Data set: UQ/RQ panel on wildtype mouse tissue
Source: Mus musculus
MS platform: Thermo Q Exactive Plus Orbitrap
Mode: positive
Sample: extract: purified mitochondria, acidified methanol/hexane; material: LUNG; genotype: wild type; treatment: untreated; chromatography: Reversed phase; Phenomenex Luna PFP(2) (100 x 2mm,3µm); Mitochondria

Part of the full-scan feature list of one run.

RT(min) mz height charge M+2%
0.43 731.178 7.1e4 1 -
0.43 715.207 1.2e5 - -
0.43 723.187 3.1e5 1 9
0.43 769.193 2.7e5 1 11
0.43 775.130 7.4e4 - -
0.44 759.159 1.7e5 1 64
0.44 707.221 5.3e5 1 -
0.44 739.159 5.2e5 1 13
0.44 709.201 2.8e5 1 -
0.44 614.182 9.1e4 2 -
0.44 704.714 3.2e5 - -
0.44 813.683 7.2e4 - -
0.45 864.321 1.1e5 - -
0.45 712.200 7.4e5 2 -
0.45 704.202 5.3e5 1 6
0.45 875.272 2.7e5 2 -
0.45 884.260 1.6e5 1 13
0.45 622.169 1.0e5 1 11
0.45 883.258 3.6e5 2 -
0.45 711.202 7.1e4 2 -
0.45 696.225 1.1e5 2 -
0.46 714.203 1.1e5 - -
0.47 784.588 1.1e5 1 -
0.47 702.267 2.6e6 1 -
0.47 786.601 4.9e5 - -
0.47 834.601 4.6e5 1 -
0.47 685.242 3.1e5 1 -
0.47 810.599 3.0e5 1 -
0.47 787.594 2.2e5 - -
0.47 706.538 1.8e5 1 11
0.47 836.625 1.6e5 - -
0.47 813.693 1.4e5 1 -
0.47 776.557 1.2e5 1 -
0.47 954.788 1.1e5 1 27
0.48 760.585 6.2e5 1 -
0.48 734.569 5.4e5 1 11
0.48 788.617 5.2e5 1 -
0.48 732.554 4.8e5 1 -
0.48 750.543 4.7e5 1 24
0.48 900.742 4.2e5 1 31
0.48 782.570 4.2e5 1 -
0.48 762.602 3.6e5 1 9
0.48 806.570 3.6e5 1 -
0.48 844.682 2.9e5 1 23
0.48 724.529 2.9e5 1 26
0.48 815.702 2.5e5 1 16
0.48 928.772 2.4e5 1 20
0.48 689.212 1.9e5 1 9
0.48 758.570 1.7e5 1 -
0.48 926.758 1.6e5 1 -
0.48 870.696 1.6e5 1 -
0.48 748.522 1.3e5 1 -
0.48 884.756 1.3e5 1 78
0.48 746.575 1.1e5 1 -
0.48 874.734 9.7e4 - -
0.48 812.639 9.2e4 - -
0.48 774.537 7.0e4 1 -
0.48 768.558 6.5e4 1 24
0.48 792.558 1.9e5 1 -
0.48 684.262 1.7e5 - -
0.48 652.412 6.6e4 1 -
0.49 608.389 7.6e4 1 9
0.49 727.211 6.6e4 1 42
0.50 603.205 5.8e6 1 11
0.50 677.205 5.9e5 1 16
0.50 765.261 2.2e5 - -
0.50 693.179 9.2e5 1 25
0.50 661.239 7.2e5 1 -
0.50 720.296 4.4e5 1 19
0.50 671.120 1.2e5 - -
0.50 629.206 7.4e4 - -
0.50 655.145 6.8e4 - -
0.50 625.189 6.5e4 - -
0.50 615.228 2.0e6 2 -
0.50 753.251 1.9e6 1 24
0.50 899.337 4.8e5 1 27
0.50 841.301 4.6e5 1 -
0.50 667.238 3.0e5 2 -
0.50 619.156 1.5e5 - -
0.50 815.306 1.5e5 - -
0.50 635.143 1.2e5 - -
0.50 940.365 8.6e4 - -
0.50 757.245 8.6e4 - -
0.50 696.753 7.1e4 - -
0.51 737.285 1.9e7 1 20
0.51 734.276 2.0e6 2 -
0.51 639.257 1.8e6 1 14
0.51 737.785 3.6e5 1 -
0.51 991.352 2.7e5 1 32
0.51 856.336 2.2e5 2 -
0.51 618.235 2.0e5 2 -
0.51 737.558 1.3e5 - -
0.51 737.011 1.3e5 2 -
0.51 737.068 9.3e4 - -
0.51 975.383 7.6e6 1 30
0.51 769.221 2.8e6 - -
0.51 853.326 6.3e5 2 -
0.51 877.355 5.5e5 1 24
0.51 843.282 4.4e5 1 -
0.51 819.318 1.9e5 1 -
0.51 855.329 1.3e5 - -
0.51 819.824 7.0e4 2 -
0.51 972.376 2.7e5 2 -
0.51 915.387 9.5e4 2 -
0.51 897.358 9.0e4 2 -
0.51 964.391 6.0e5 2 -
0.51 886.361 4.3e5 2 -
0.51 742.263 3.6e5 2 -
0.51 607.241 3.2e5 2 -
0.51 980.369 1.8e5 1 22
0.51 715.041 1.7e5 - -
0.51 715.512 1.5e5 - -
0.51 938.372 1.4e5 2 -
0.51 919.320 1.3e5 1 31
0.51 625.206 1.1e5 1 23
0.51 636.327 9.3e4 - -
0.51 916.375 8.2e4 - -
0.51 675.226 6.7e4 2 -
0.51 744.259 6.7e4 - -
0.51 848.344 6.5e4 - -
0.51 715.801 6.4e4 - -
0.51 715.303 2.5e7 1 21
0.51 953.402 1.1e7 1 28
0.51 953.902 1.9e6 1 15
0.51 834.353 1.5e6 2 -
0.51 623.213 7.1e5 2 -
0.51 845.346 4.9e5 2 -
0.51 854.324 4.1e5 2 -
0.51 608.239 3.1e5 2 -
0.51 726.290 2.7e5 2 -
0.51 715.565 1.7e5 1 -
0.51 861.314 1.2e5 2 -
0.51 966.882 9.8e4 2 -
0.51 857.830 7.0e4 - -
0.51 714.967 6.3e4 - -
0.52 715.098 1.2e5 - -
0.52 980.852 1.1e5 1 -
0.52 768.211 1.0e5 - -
0.52 681.225 9.4e4 - -
0.52 619.238 6.6e4 2 -
0.52 767.818 7.0e4 1 -
0.52 771.221 1.0e6 1 39
0.52 770.224 9.4e5 - -
0.53 619.162 1.2e5 - -
0.53 997.365 1.1e5 - -
0.53 759.267 3.0e5 1 22
0.53 791.204 2.8e5 1 36
0.53 827.179 8.2e4 1 63
0.53 823.141 7.7e4 1 38
0.54 603.204 1.9e6 1 10
0.54 775.230 2.2e5 1 -
0.54 671.120 7.6e4 1 64
0.54 781.250 7.0e4 - -
0.54 655.146 1.1e5 1 43
0.54 797.215 9.3e4 1 16
0.54 693.098 7.3e4 1 54
0.54 803.233 7.1e4 - -
0.55 625.187 1.6e5 - -
0.56 713.069 6.4e4 - -
0.65 724.529 8.3e4 1 -
0.66 750.544 1.4e5 - -
0.70 647.370 2.9e5 1 -
0.70 685.315 9.3e4 1 -
0.70 671.325 8.8e4 1 9
0.70 616.186 8.6e4 1 -
0.70 701.287 7.2e4 1 26
0.70 661.315 6.8e4 1 -
0.70 623.368 2.8e5 1 8
0.86 751.547 7.2e4 - -
0.89 627.536 1.3e5 - -
0.89 768.539 2.3e6 1 13
0.89 751.514 7.1e5 1 17
0.89 773.494 4.5e5 1 12
0.89 796.567 1.5e5 1 15
0.89 789.469 6.9e4 - -
0.90 904.591 7.7e4 1 -
0.91 708.493 1.0e5 1 12
0.94 664.461 1.7e5 1 8
0.97 620.438 1.4e5 1 10
1.03 688.521 8.4e4 1 13
1.05 600.469 1.2e5 1 -
1.06 644.496 1.3e5 1 9
1.17 658.511 1.1e5 1 13
1.21 614.485 2.1e5 1 -
1.37 792.556 2.0e5 - -
1.40 628.501 9.0e4 - -
1.41 793.559 9.9e4 - -
1.43 672.527 9.0e4 - -
1.48 628.501 9.9e4 - -
1.52 718.539 9.8e4 - -
1.64 616.177 1.0e5 - -
1.93 768.555 3.1e5 - -
1.97 769.558 1.5e5 - -
2.60 631.196 1.3e5 1 -
2.61 630.193 3.0e5 - -
2.63 810.600 1.1e5 - -
2.63 733.558 1.4e5 - -
2.63 834.603 1.1e5 - -
2.63 806.572 7.6e4 - -
2.64 619.500 3.5e5 - -
2.64 732.555 3.2e5 - -
2.64 754.540 7.7e4 1 -
2.64 734.569 1.8e5 1 -
2.64 786.602 1.6e5 1 -
2.64 782.570 1.6e5 - -
2.64 761.589 9.2e4 - -
2.64 900.743 9.0e4 - -
2.64 789.627 8.5e4 - -
2.64 808.585 7.6e4 1 -
2.64 844.687 7.5e4 1 -
2.65 620.508 1.4e5 - -
2.65 706.539 7.4e4 - -
2.66 783.573 7.7e4 - -
2.87 671.532 2.1e5 - -
2.87 810.599 9.9e4 1 -
2.87 780.559 7.2e4 - -
2.87 782.570 1.4e5 1 -
2.87 754.539 9.2e4 - -
2.88 808.585 7.6e4 - -
2.89 672.534 1.1e5 - -
3.93 758.570 5.8e5 1 -
3.93 732.554 5.1e5 1 -
3.93 788.620 3.9e5 1 -
3.93 786.602 3.3e5 1 -
3.93 734.569 3.1e5 1 10
3.93 782.569 2.7e5 1 -
3.93 834.602 2.5e5 1 -
3.93 810.599 2.4e5 1 -
3.93 762.606 2.3e5 1 11
3.93 780.558 2.3e5 1 -
3.93 808.585 1.9e5 1 -
3.93 844.685 1.9e5 1 -
3.93 806.571 1.6e5 1 -
3.93 784.585 1.6e5 1 -
3.93 754.546 1.6e5 1 66
3.93 926.759 1.1e5 1 -
3.93 870.700 1.1e5 1 -
3.93 675.567 8.4e4 1 -
3.93 886.762 7.4e4 1 21
3.93 954.790 7.0e4 1 21
3.93 922.726 6.3e4 1 -
3.94 760.584 3.9e5 1 -
3.94 900.743 2.7e5 1 -
3.94 928.774 1.7e5 1 18
3.94 815.703 9.6e4 1 18
3.96 790.556 1.7e5 1 -
3.98 794.574 9.8e4 1 -
3.99 752.560 3.8e5 1 23
3.99 744.558 1.2e5 1 -
4.00 776.561 1.8e5 1 -
4.00 702.544 1.7e5 1 -
4.00 780.581 1.2e5 - -
4.00 728.562 1.1e5 1 -
4.01 770.570 1.0e5 1 -
4.03 778.575 2.1e5 1 -
4.03 840.540 9.4e4 - -
4.03 730.569 9.0e4 - -
4.04 724.527 9.7e4 - -
4.04 750.542 8.0e4 - -
4.08 812.506 2.7e5 1 20
4.09 628.196 6.9e5 1 47
4.09 634.455 1.2e5 - -
4.09 817.460 9.2e4 1 -
4.11 600.471 7.2e4 - -
4.11 635.468 6.7e4 - -
4.12 648.389 5.8e5 1 -
4.12 676.419 1.9e5 - -
4.12 631.363 1.6e5 - -
4.12 644.498 9.0e4 1 -
4.12 610.622 7.0e4 1 -
4.12 658.508 6.3e4 1 -
4.13 716.552 9.0e4 1 -
4.13 906.557 7.4e4 1 -
4.13 744.582 6.7e4 - -
4.14 678.479 1.1e5 - -
4.15 628.501 1.4e5 - -
4.15 672.524 1.2e5 1 -
4.15 642.509 1.1e5 - -
4.15 688.520 8.4e4 - -
4.16 871.545 1.0e5 - -
4.16 856.518 8.3e4 - -
4.16 764.561 7.7e4 1 -
4.17 934.569 1.0e5 1 25
4.17 676.410 6.6e4 - -
4.18 722.509 1.1e5 - -
4.18 686.534 8.6e4 - -
4.18 619.458 7.1e4 2 -
4.18 612.506 7.0e4 - -
4.18 700.553 6.4e4 - -
4.19 648.482 8.7e4 - -
4.19 751.571 6.8e4 2 -
4.20 620.437 1.4e5 - -
4.23 637.346 1.6e5 1 -
4.24 632.395 1.7e6 1 -
4.24 607.392 1.4e6 1 -
4.24 615.369 1.2e6 1 11
4.24 702.215 9.1e5 1 52
4.24 660.423 6.8e5 - -
4.24 677.507 9.1e4 2 -
4.24 765.066 6.7e4 1 -
4.25 680.478 1.6e5 1 -
4.25 706.523 1.2e5 2 -
4.25 603.966 1.0e5 1 -
4.25 736.044 7.7e4 2 -
4.25 780.598 6.6e4 - -
4.26 690.528 2.9e5 - -
4.26 603.455 1.7e5 1 -
4.26 623.385 1.3e5 - -
4.26 793.585 8.3e4 2 -
4.26 674.504 6.4e4 - -
4.27 661.511 2.6e5 - -
4.27 685.395 2.2e5 1 -
4.27 632.486 2.1e5 - -
4.27 962.631 1.7e5 1 -
4.27 729.419 1.7e5 - -
4.27 708.494 1.5e5 - -
4.27 773.446 9.7e4 - -
4.27 614.623 9.3e4 - -
4.27 688.524 7.3e4 1 -
4.27 822.605 6.5e4 2 -
4.30 656.517 6.9e4 - -
4.31 730.424 6.7e4 - -
4.32 665.435 7.0e5 - -
4.32 682.456 5.8e5 - -
4.32 711.494 1.8e5 - -
4.32 632.987 1.5e5 2 -
4.32 608.552 8.6e4 - -
4.32 638.463 8.6e4 - -
4.32 621.436 7.0e4 - -
4.33 619.412 9.2e5 - -
4.33 647.422 5.2e5 - -
4.33 719.548 3.0e5 2 -
4.33 691.029 2.2e5 2 -
4.33 662.008 1.8e5 2 -
4.33 687.409 1.2e5 - -
4.34 748.569 3.1e5 2 -
4.34 777.590 2.5e5 2 -
4.34 630.384 9.1e4 - -
4.35 695.444 9.9e5 - -
4.35 712.469 7.4e5 1 -
4.35 740.499 5.0e5 - -
4.35 717.421 2.9e5 1 15
4.35 641.367 2.8e5 1 -
4.36 679.450 6.3e6 1 -
4.36 724.506 2.0e6 1 14
4.36 697.477 1.2e6 - -
4.36 806.609 1.9e5 2 -
4.36 766.513 1.4e5 1 26
4.36 721.476 9.0e4 - -
4.37 701.430 1.5e6 - -
4.37 776.233 6.1e5 1 60
4.37 607.387 8.1e4 1 -
4.37 628.508 6.8e4 - -
4.39 835.633 1.4e5 2 -
4.39 864.652 9.8e4 2 -
4.39 603.521 7.4e4 - -
4.40 711.436 1.8e5 - -
4.42 700.545 8.6e4 - -
4.42 893.686 8.0e4 1 -
4.42 681.478 7.6e4 - -
4.42 865.661 6.7e4 - -
4.43 627.418 1.3e5 - -
4.43 665.454 9.4e4 - -
4.43 805.561 8.7e4 - -
4.43 659.529 7.1e4 - -
4.43 642.513 6.4e4 - -
4.43 615.483 6.4e4 - -
4.44 710.453 4.1e5 1 -
4.44 738.643 1.3e5 1 -
4.44 709.499 7.0e4 - -
4.45 647.424 5.0e6 1 -
4.45 726.485 1.1e6 1 -
4.45 703.409 5.9e5 - -
4.45 623.387 4.2e5 1 18
4.45 677.429 3.7e5 - -
4.45 754.515 1.9e5 - -
4.45 698.447 1.4e5 - -
4.46 649.404 3.6e6 1 10
4.46 694.460 9.2e5 - -
4.46 671.383 4.0e5 1 -
4.46 722.493 2.9e5 1 -
4.46 612.609 1.2e5 1 -
4.46 613.433 6.5e4 - -
4.46 838.706 6.2e4 1 -
4.47 666.429 3.8e5 1 -
4.47 752.503 7.5e4 - -
4.47 725.464 7.5e4 - -
4.49 864.709 7.3e4 1 -
4.49 637.583 6.4e4 - -
4.50 639.385 5.8e5 1 -
4.50 850.253 3.8e5 1 67
4.50 680.609 1.0e5 1 55
4.50 638.579 7.9e4 - -
4.50 652.580 7.7e4 - -
4.50 637.387 7.5e4 - -
4.50 628.511 7.0e4 - -
4.51 888.639 4.2e5 1 21
4.51 712.470 4.1e5 1 13
4.51 738.487 4.0e5 1 -
4.51 721.458 2.9e5 - -
